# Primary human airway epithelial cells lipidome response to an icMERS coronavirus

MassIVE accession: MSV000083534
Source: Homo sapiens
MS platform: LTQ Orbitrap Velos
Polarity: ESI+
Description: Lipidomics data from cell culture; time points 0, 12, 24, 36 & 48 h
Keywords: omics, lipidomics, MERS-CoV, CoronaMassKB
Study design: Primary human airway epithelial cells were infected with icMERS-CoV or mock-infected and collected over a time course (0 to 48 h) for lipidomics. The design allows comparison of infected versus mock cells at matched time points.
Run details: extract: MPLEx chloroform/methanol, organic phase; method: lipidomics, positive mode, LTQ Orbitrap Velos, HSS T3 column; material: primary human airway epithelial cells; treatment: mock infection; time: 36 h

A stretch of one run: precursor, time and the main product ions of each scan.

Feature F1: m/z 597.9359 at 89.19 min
>50%: [581.4603 580.5073 513.1391]
10-50%: [579.5681 562.5626 555.5968 554.5974 553.6462 538.4336 537.7694 536.6374 481.2576 455.2410 371.4018]

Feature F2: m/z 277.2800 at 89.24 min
>50%: [146.1350]
10-50%: [259.1727 132.1085]
<10%: [260.1902 249.2554 235.1932 233.0718 221.2529 219.1227 218.2628 217.1468 203.1876 193.1134 151.1681]

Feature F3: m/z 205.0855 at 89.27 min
>50%: [163.0584 149.0128]
10-50%: [188.0508 187.0058 164.0617 147.0748 105.1389]
<10%: [175.1755 162.1112 161.1831 149.8882 145.0551 135.1321 104.1311]

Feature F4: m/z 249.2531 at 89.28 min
>50%: [132.1379]
10-50%: [118.1223]
<10%: [232.1688 192.1376]

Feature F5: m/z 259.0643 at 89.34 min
>50%: [241.1604 162.1031]
10-50%: [242.1324 229.1644 217.2426 216.0616 202.1792 200.1687 199.2135 185.1736]
<10%: [215.0636 181.1949 157.0137 146.1222]

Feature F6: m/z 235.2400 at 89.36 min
>50%: [118.0514]
10-50%: [192.9885 178.1204 138.0917]
<10%: [218.1586 217.1782 177.0735 175.1068 165.1548 153.1148 152.1669 136.1709 132.0592]

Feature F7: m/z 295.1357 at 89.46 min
>50%: [238.2210]
10-50%: [278.2514 277.2062 235.0961 196.1858 181.1676 180.1139]
<10%: [267.3174 253.1846 237.2565 178.1995 156.1356 141.0694 140.1349]

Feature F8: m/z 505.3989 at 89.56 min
>50%: [487.4849]
10-50%: [496.9424 488.3515 463.3372 461.2268 447.4192 445.3290 431.3490 423.0640 420.8922 419.7199 399.9473 379.4012 283.1556]

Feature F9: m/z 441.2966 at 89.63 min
>50%: [423.2906 357.0858]
10-50%: [424.3517 413.0060 399.4427 383.1828 381.2479 356.0023 315.2076 283.1790 269.1956 185.0910]
<10%: [406.3492 213.2513]

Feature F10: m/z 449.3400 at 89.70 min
>50%: [431.5016]
10-50%: [433.1754 432.4541 430.7663 413.3957 391.2390 389.2482 364.1237 308.3226 291.1601 290.1494]
<10%: [307.0106 288.1240 281.1917]

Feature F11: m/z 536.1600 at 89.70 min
>50%: [476.8692 415.0355 299.0610 281.0504]
10-50%: [476.7575 451.8619 417.8561 359.0277 344.9756 320.9186 221.0838 167.0550 149.0446]
<10%: [358.8429]

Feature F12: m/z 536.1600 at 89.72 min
>50%: [519.1816]
10-50%: [518.5470 503.1457 281.0691]
<10%: [520.2645 517.5663 477.9678 476.9627 475.9885 417.8972]

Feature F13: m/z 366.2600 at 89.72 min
>50%: [154.1196]
10-50%: [364.0560 309.0081 268.2980 264.0089 248.0705 221.0867 211.1601 151.8384 146.1536 90.0984]

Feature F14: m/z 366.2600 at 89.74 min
>50%: [349.3027 348.2198 307.1900 154.1451]
10-50%: [324.2454 322.2307 309.1145 308.2537 306.1587 304.2018 295.0420 263.2734 254.3096 132.1224]

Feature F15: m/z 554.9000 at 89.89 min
>50%: [537.7463]
10-50%: [536.4937 470.2903]
<10%: [538.5305 511.3131 497.2621 496.3613 495.3474 494.4547 481.3175 469.5219 468.1046 314.1895 313.2287]

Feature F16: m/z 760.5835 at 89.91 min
>50%: [184.0249]
10-50%: [743.5917 742.6699 504.9204]
<10%: [702.8763 700.7885 675.5784 598.7220 547.5028 503.2672 356.1354 283.0209 282.2603 281.0729]

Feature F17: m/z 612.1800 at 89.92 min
>50%: [357.0663 355.0692]
10-50%: [417.0321 356.0698 301.0585 299.0610 287.0056 286.0090 285.0090 281.0497 239.0942 223.0804 221.0835 149.0446]

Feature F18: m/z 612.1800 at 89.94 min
>50%: [357.0886 355.1607]
10-50%: [594.8566 356.0923]
<10%: [595.6697 579.2508 554.4489 527.3088 373.1288 371.2014 283.1929 281.1570 267.0596 221.0555]

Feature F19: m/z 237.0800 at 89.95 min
>50%: [195.0359]
10-50%: [237.0828 116.9679]
<10%: [152.9890 134.9784]

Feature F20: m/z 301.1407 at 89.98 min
>50%: [283.1770 255.0651]
10-50%: [284.2147 282.2358 259.1057 258.1303 245.0998 244.2049 243.2149 241.1418 240.0420 194.2366 185.2071 184.0986]

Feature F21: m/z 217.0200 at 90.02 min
>50%: [176.0280 157.1439]
10-50%: [199.9105 199.0990 175.0911 173.1220 158.0938]
<10%: [189.1414 176.7864 170.0296 161.0863 148.0992 128.0402 96.1036]
